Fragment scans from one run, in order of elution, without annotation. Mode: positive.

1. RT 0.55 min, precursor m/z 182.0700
**+++ 50-100%** 136.0759, 165.0555
**++ 15-50%** 119.0492, 123.0449
**+ 0-15%** 137.0807, 147.0432

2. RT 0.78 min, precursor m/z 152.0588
**+++ 50-100%** 152.0558
**++ 15-50%** 135.0295
**+ 0-15%** 89.0581, 106.9792, 115.0088, 129.0207, 132.9593, 134.0496, 134.9421, 135.0822, 143.0714

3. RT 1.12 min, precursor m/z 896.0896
**+++ 50-100%** 159.0305, 275.0748
**++ 15-50%** 276.0793
**+ 0-15%** 152.0545, 253.0891, 280.0315, 295.0098, 332.9921, 343.0567, 378.0013, 522.0319, 596.1042, 622.0212, 623.6747, 628.9265, 632.8295, 707.9767, 834.1649

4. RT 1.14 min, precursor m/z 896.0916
**+++ 50-100%** 159.0273, 275.0743
**+ 0-15%** 160.0278, 275.1871, 276.0834, 313.8491, 351.9650, 387.7260, 423.8965, 446.9337, 449.4533, 528.1663, 635.4102, 647.1107, 664.7697, 703.6424, 710.0826, 771.1744

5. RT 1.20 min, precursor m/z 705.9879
**+++ 50-100%** 644.0134
**++ 15-50%** 602.0281, 705.9821
**+ 0-15%** 152.0587, 232.0468, 392.0334, 412.7486, 489.9599, 548.8721, 567.6055, 603.0115, 607.3334, 643.9583, 644.9857, 645.0163, 683.3216, 684.3060, 685.9650

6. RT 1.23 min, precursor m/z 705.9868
**+++ 50-100%** 644.0134, 705.9843
**+ 0-15%** 84.0815, 248.9374, 314.9344, 461.4173, 582.0067, 591.0750, 602.0284, 611.0836, 615.9789, 622.0148, 623.0312, 640.0282, 643.9500, 645.0068, 660.9893, 672.2092

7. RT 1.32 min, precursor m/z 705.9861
**+++ 50-100%** 644.0186, 705.9816
**+ 0-15%** 84.0817, 84.9102, 86.0951, 241.0574, 268.9325, 279.2306, 439.9818, 443.8358, 451.9066, 468.0855, 558.0369, 582.0282, 622.0295, 624.9445, 627.8100, 630.6461

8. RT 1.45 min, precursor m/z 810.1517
**+++ 50-100%** 622.0272
**++ 15-50%** 191.0817
**+ 0-15%** 183.0122, 229.9223, 413.9715, 439.4736, 486.9686, 502.1887, 508.4785, 558.0023, 577.8979, 609.0409, 611.4836, 621.9532, 623.0255, 644.4085, 656.9025, 713.3331

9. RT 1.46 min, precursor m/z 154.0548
**+++ 50-100%** 83.0480, 135.9453, 135.9910
**++ 15-50%** 108.9589, 111.0579, 148.0229

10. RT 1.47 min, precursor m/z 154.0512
**+++ 50-100%** 154.0507
**+ 0-15%** 108.9638, 109.0691, 127.0008, 135.0130

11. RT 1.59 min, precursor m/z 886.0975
**+++ 50-100%** 265.0805
**++ 15-50%** 266.0824, 644.0106
**+ 0-15%** 149.0309, 229.0602, 229.9845, 252.8986, 261.1529, 269.2066, 466.6592, 468.0906, 471.1158, 507.1526, 554.4501, 631.8257, 644.9919, 769.9715, 824.8262

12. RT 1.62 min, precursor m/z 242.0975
**+++ 50-100%** 127.0513
**++ 15-50%** 242.0999
**+ 0-15%** 99.0502, 115.9774, 117.0562, 128.0556, 141.9598, 149.0124, 183.0084, 183.9137, 184.0460, 196.1107, 201.1814, 218.0049, 225.0980, 226.1449

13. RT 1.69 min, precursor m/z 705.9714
**+++ 50-100%** 644.0140, 705.9801
**++ 15-50%** 602.0238
**+ 0-15%** 291.1370, 348.0005, 351.9670, 385.0972, 389.6821, 393.9775, 488.1120, 503.1260, 556.3654, 557.7874, 558.0108, 622.0421, 643.3611, 645.0026, 646.0450

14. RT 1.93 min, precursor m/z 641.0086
**+++ 50-100%** 602.0256, 641.0019
**++ 15-50%** 192.1053, 224.0493, 246.9571, 306.0551, 312.9677, 333.9153, 355.9925, 407.9223, 432.9031, 542.0007, 551.5901, 563.9019, 570.8638, 575.9598, 579.1699, 592.9082

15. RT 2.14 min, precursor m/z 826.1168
**+++ 50-100%** 622.0292
**++ 15-50%** 188.0706, 205.0993
**+ 0-15%** 393.9728, 621.9689, 623.0325

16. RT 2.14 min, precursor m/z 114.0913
**+++ 50-100%** 114.0917
**+ 0-15%** 90.9480

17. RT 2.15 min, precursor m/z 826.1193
**+++ 50-100%** 622.0278
**++ 15-50%** 188.0720, 205.0978, 623.0311
**+ 0-15%** 146.0632, 206.1014, 477.9835, 540.0027, 558.0176, 624.0248

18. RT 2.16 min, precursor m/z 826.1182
**+++ 50-100%** 622.0294
**++ 15-50%** 188.0700, 205.0982, 623.0319
**+ 0-15%** 206.1000, 540.0075, 558.0175

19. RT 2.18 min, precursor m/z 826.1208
**+++ 50-100%** 622.0291
**++ 15-50%** 188.0699, 205.0980
**+ 0-15%** 146.0607, 540.0019, 623.0318

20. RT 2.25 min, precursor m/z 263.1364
**+++ 50-100%** 261.1313
**++ 15-50%** 263.1341
**+ 0-15%** 133.1082

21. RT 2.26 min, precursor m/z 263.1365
**+++ 50-100%** 261.1314
**++ 15-50%** 263.1361

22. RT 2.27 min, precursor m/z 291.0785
**+++ 50-100%** 289.0904
**++ 15-50%** 291.0804
**+ 0-15%** 132.0106, 159.0354, 160.9913, 161.0712, 171.0146, 205.0207, 231.0828, 265.0926

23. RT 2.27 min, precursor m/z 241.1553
**+++ 50-100%** 89.0604, 134.0904
**++ 15-50%** 90.0638, 91.0649, 133.0837, 178.1151, 239.1469
**+ 0-15%** 107.0721, 113.0613, 123.0464, 135.0902, 152.0997, 172.0526, 177.1152, 196.1259, 201.0090, 212.0799, 241.1573

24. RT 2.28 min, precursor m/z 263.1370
**+++ 50-100%** 261.1308
**++ 15-50%** 263.1368

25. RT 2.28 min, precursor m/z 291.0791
**+++ 50-100%** 289.0910
**++ 15-50%** 291.0818
**+ 0-15%** 136.0771, 159.0340, 221.0738, 231.0808, 232.0892

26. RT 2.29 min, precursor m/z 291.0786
**+++ 50-100%** 289.0898
**+ 0-15%** 231.0878

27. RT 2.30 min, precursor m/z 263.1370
**+++ 50-100%** 261.1307
**++ 15-50%** 263.1369

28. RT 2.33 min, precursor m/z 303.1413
**+++ 50-100%** 303.1426
**+ 0-15%** 91.0221, 95.0479, 100.0769, 114.0657, 130.0668, 155.0964, 161.1013, 189.0608, 216.1038, 226.0702, 240.1180, 245.0764, 257.0421, 259.0341, 265.1039, 275.1203, 276.2429

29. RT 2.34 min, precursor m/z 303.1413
**+++ 50-100%** 303.1439
**+ 0-15%** 114.0655, 147.0239, 149.0977, 150.9602, 168.0538, 176.0955, 181.0821, 199.1653, 217.9378, 239.8956, 252.1141, 253.1563, 262.1049, 278.0908, 286.1118, 292.1121, 301.1840

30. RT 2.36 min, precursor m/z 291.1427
**+++ 50-100%** 291.1416
**+ 0-15%** 84.9633, 131.0544, 154.1258, 179.0407, 188.1173, 194.1064, 203.0686, 203.1025, 216.0733, 222.1273, 229.1471, 230.2183, 248.1402, 255.9574, 259.1172, 285.0347, 289.2223

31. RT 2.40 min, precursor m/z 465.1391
**+++ 50-100%** 465.1362
**+ 0-15%** 100.0752, 114.0768, 123.0788, 139.9535, 195.0624, 221.0733, 261.1334, 269.1364, 270.9577, 310.1784, 310.9860, 311.1772, 322.0048, 370.1403, 371.1644, 395.9138, 428.9914

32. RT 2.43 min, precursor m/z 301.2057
**+++ 50-100%** 283.1757
**++ 15-50%** 89.0600, 133.0860
**+ 0-15%** 177.1130, 284.1791

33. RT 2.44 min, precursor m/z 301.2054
**+++ 50-100%** 283.1754
**++ 15-50%** 89.0600, 133.0864, 284.1794
**+ 0-15%** 177.1124

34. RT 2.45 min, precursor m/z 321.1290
**+++ 50-100%** 319.1366
**+ 0-15%** 261.1318, 321.1327

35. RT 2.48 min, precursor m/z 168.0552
**+++ 50-100%** 168.0547
**+ 0-15%** 84.9606, 85.9698, 113.0353, 117.0416, 119.0362, 121.0770, 125.9864, 126.0448, 133.0390, 139.0533, 142.0421, 145.0211, 146.0409, 150.0540, 151.0173, 151.0951, 152.1045

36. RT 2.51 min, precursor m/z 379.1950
**+++ 50-100%** 379.1968
**++ 15-50%** 377.1925
**+ 0-15%** 120.0789, 133.0491, 158.0446, 167.9120, 182.0849, 187.0560, 189.0662, 196.0590, 200.9387, 204.0816, 223.0544, 227.2072, 300.1152, 332.1273, 361.1440, 377.1386

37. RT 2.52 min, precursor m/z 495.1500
**+++ 50-100%** 495.1502
**++ 15-50%** 375.2016
**+ 0-15%** 150.0465, 199.0898, 211.1606, 239.0829, 239.1406, 292.0397, 298.0724, 303.0329, 305.0393, 325.0977, 331.0456, 415.1936, 442.7848, 483.3058, 493.1282, 493.2304

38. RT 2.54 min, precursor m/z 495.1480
**+++ 50-100%** 495.1471
**+ 0-15%** 109.0052, 131.0674, 131.0830, 139.1119, 160.0409, 183.0108, 208.1095, 267.0685, 291.1081, 305.0526, 357.1383, 375.1943, 383.1202, 396.0813, 440.2026, 493.1498, 493.1766

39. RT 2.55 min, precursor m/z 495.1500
**+++ 50-100%** 495.1499
**++ 15-50%** 183.0794
**+ 0-15%** 103.0260, 160.0763, 196.9807, 233.1099, 258.1232, 287.1552, 301.1361, 319.1060, 330.0655, 347.0309, 375.1945, 406.1215, 439.0785, 475.1620, 479.2420, 493.2362

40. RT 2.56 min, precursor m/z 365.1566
**+++ 50-100%** 363.1621, 365.1567

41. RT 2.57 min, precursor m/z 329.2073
**+++ 50-100%** 89.0599, 133.0865, 327.2014
**++ 15-50%** 177.1127
**+ 0-15%** 90.0630, 134.0896, 178.1180, 221.1391, 239.1501, 283.1768, 329.2063

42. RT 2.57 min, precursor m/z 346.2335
**+++ 50-100%** 327.2015
**++ 15-50%** 89.0601, 133.0864, 177.1120, 328.2052
**+ 0-15%** 134.0898, 221.1396, 329.2083, 344.2278

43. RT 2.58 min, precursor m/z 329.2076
**+++ 50-100%** 89.0599, 133.0864, 327.2020
**++ 15-50%** 177.1129
**+ 0-15%** 90.0627, 134.0890, 178.1168, 221.1381, 239.1497, 283.1748, 329.2084

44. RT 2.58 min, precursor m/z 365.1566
**+++ 50-100%** 363.1630
**++ 15-50%** 365.1596
**+ 0-15%** 305.1589

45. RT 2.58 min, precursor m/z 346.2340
**+++ 50-100%** 327.2015
**++ 15-50%** 89.0600, 133.0863, 177.1121, 328.2052
**+ 0-15%** 221.1386, 239.1499, 329.2077, 344.2297

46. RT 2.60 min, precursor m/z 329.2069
**+++ 50-100%** 89.0603, 133.0863, 327.2019
**++ 15-50%** 177.1128
**+ 0-15%** 134.0894, 178.1179, 221.1416, 239.1490, 283.1742

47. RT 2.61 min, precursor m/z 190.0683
**+++ 50-100%** 190.0685
**++ 15-50%** 139.0522, 161.0675
**+ 0-15%** 78.0157, 103.0406, 126.0441, 137.9638, 138.9846, 145.0190, 148.0544, 148.9649, 149.9674, 155.0489, 166.9779, 167.9767, 168.0512, 169.0436, 178.0441

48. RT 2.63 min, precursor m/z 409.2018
**+++ 50-100%** 407.1850, 409.2068
**++ 15-50%** 371.2231, 391.1930
**+ 0-15%** 136.0826, 141.1053, 168.0634, 188.0742, 198.0168, 257.1844, 265.0168, 267.9520, 280.1498, 344.0200, 365.1484, 380.0401, 392.1988, 401.1256

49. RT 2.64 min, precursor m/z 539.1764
**+++ 50-100%** 539.1725
**++ 15-50%** 419.2251
**+ 0-15%** 110.0588, 124.0529, 168.0860, 238.0899, 244.0851, 282.0573, 307.1228, 420.2196, 421.2290, 424.9737, 437.2303, 439.2495, 452.2588, 459.2068, 486.2450, 522.2881

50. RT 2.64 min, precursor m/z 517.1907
**+++ 50-100%** 437.2380
**++ 15-50%** 438.2379
**+ 0-15%** 84.0478, 131.0288, 133.1036, 135.0514, 160.1186, 201.1697, 280.1332, 293.9749, 319.1878, 334.1227, 347.2018, 366.9980, 394.4641, 400.1875, 412.2510, 515.2258

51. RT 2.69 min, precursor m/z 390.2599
**+++ 50-100%** 371.2284
**++ 15-50%** 89.0601, 133.0864, 177.1124, 372.2319, 388.2549
**+ 0-15%** 205.0923, 221.1385, 373.2324

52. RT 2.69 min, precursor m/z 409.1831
**+++ 50-100%** 407.1884, 409.1831

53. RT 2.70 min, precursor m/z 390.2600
**+++ 50-100%** 371.2279
**++ 15-50%** 89.0600, 133.0864, 177.1125, 372.2310, 388.2543
**+ 0-15%** 205.0923, 221.1383

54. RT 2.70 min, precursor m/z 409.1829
**+++ 50-100%** 407.1884
**++ 15-50%** 409.1858
**+ 0-15%** 349.1842

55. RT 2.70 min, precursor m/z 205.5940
**+++ 50-100%** 161.0663, 183.0790
**++ 15-50%** 139.0524, 145.0173, 163.0269, 189.0515
**+ 0-15%** 116.0213, 126.0452, 136.0493, 148.0593, 152.0611, 162.0717, 175.0758, 181.0380, 181.9377, 184.0799, 188.0733, 196.0743

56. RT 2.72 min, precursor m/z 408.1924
**+++ 50-100%** 408.1934
**++ 15-50%** 349.1838
**+ 0-15%** 350.1857, 351.1910

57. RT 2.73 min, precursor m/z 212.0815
**+++ 50-100%** 212.0821
**++ 15-50%** 161.0643, 183.0795
**+ 0-15%** 104.0306, 115.0114, 117.9490, 133.0199, 139.0523, 146.0431, 147.0394, 155.0477, 163.0353, 171.0326, 174.0736, 177.1168, 181.0641, 195.1228, 200.0645

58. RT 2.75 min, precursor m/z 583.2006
**+++ 50-100%** 583.1931
**++ 15-50%** 318.1938, 463.2602, 481.2629
**+ 0-15%** 116.0724, 156.0106, 171.0663, 177.1131, 271.0296, 276.0723, 311.1989, 367.0255, 386.1404, 399.1724, 406.0712, 429.2030, 558.0272, 567.2870

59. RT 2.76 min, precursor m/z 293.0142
**+++ 50-100%** 293.0143
**+ 0-15%** 102.0567, 111.0454, 123.1170, 124.1200, 125.0705, 141.1269, 155.0659, 155.0875, 165.1054, 174.0909, 174.1104, 199.9477, 207.1516, 217.1412, 242.0559, 251.0745, 259.0986

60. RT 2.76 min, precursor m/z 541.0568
**+++ 50-100%** 156.0112, 271.0321
**++ 15-50%** 272.0349
**+ 0-15%** 273.0258

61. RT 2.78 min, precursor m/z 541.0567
**+++ 50-100%** 271.0323
**++ 15-50%** 156.0114
**+ 0-15%** 272.0345, 273.0302

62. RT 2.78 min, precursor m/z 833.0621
**+++ 50-100%** 293.0142
**++ 15-50%** 294.0157, 563.0363
**+ 0-15%** 295.0132

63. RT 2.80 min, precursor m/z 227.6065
**+++ 50-100%** 183.0791, 205.0917
**++ 15-50%** 139.0532, 145.0173, 161.0658, 163.0287, 189.0448, 207.0566
**+ 0-15%** 117.0411, 148.0575, 174.0743, 181.0379, 190.0492, 196.0834, 218.1061

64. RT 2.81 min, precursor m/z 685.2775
**+++ 50-100%** 415.2538
**++ 15-50%** 133.0855
**+ 0-15%** 156.0111, 178.1166, 271.0305, 416.2579

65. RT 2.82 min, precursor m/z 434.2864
**+++ 50-100%** 415.2542
**++ 15-50%** 89.0600, 133.0864, 177.1129, 416.2577, 432.2810
**+ 0-15%** 221.1390, 417.2595

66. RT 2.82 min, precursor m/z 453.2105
**+++ 50-100%** 451.2157
**++ 15-50%** 453.2127
**+ 0-15%** 393.2109

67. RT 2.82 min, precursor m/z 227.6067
**+++ 50-100%** 161.0662, 183.0796, 205.0925
**++ 15-50%** 139.0516, 145.0167, 189.0423, 207.0536
**+ 0-15%** 100.9890, 119.0027, 126.0433, 140.0588, 143.0019, 152.0682, 162.0660, 163.0257, 168.0261, 174.0684, 207.0868

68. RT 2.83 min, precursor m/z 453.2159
**+++ 50-100%** 451.2151
**+ 0-15%** 393.2105, 453.2141

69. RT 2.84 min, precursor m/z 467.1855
**+++ 50-100%** 465.1955
**++ 15-50%** 467.1861
**+ 0-15%** 407.1886

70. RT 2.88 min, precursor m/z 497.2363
**+++ 50-100%** 495.2411, 497.2351

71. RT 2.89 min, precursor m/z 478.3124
**+++ 50-100%** 459.2808, 476.3070
**++ 15-50%** 89.0602, 133.0863, 177.1128, 460.2840
**+ 0-15%** 221.1388, 249.1181, 265.1653, 461.2856

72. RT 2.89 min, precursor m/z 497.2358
**+++ 50-100%** 495.2414, 497.2362

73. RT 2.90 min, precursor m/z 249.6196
**+++ 50-100%** 205.0921, 227.1056, 233.0702
**++ 15-50%** 145.0162, 161.0643, 163.0294, 183.0780, 189.0431, 207.0538
**+ 0-15%** 89.0589, 124.9945, 139.0529, 148.0574, 152.0617, 174.0777, 196.0858, 219.0820, 229.1028

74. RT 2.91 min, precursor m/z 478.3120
**+++ 50-100%** 459.2803, 476.3062
**++ 15-50%** 89.0600, 133.0864, 177.1125, 460.2836
**+ 0-15%** 221.1389, 249.1180, 265.1653, 461.2856

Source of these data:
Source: Homo sapiens
Acquired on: maXis
Study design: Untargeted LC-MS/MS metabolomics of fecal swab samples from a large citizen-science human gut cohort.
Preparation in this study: Dry fecal swabs extracted in 90% ethanol, resuspended in 50% methanol; reverse-phase C18 LC, positive electrospray, qTOF (maXis).
Material: feces
Extract: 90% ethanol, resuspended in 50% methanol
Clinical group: unhealthy (not otherwise specified)
Title: AmericanGut3K dataset
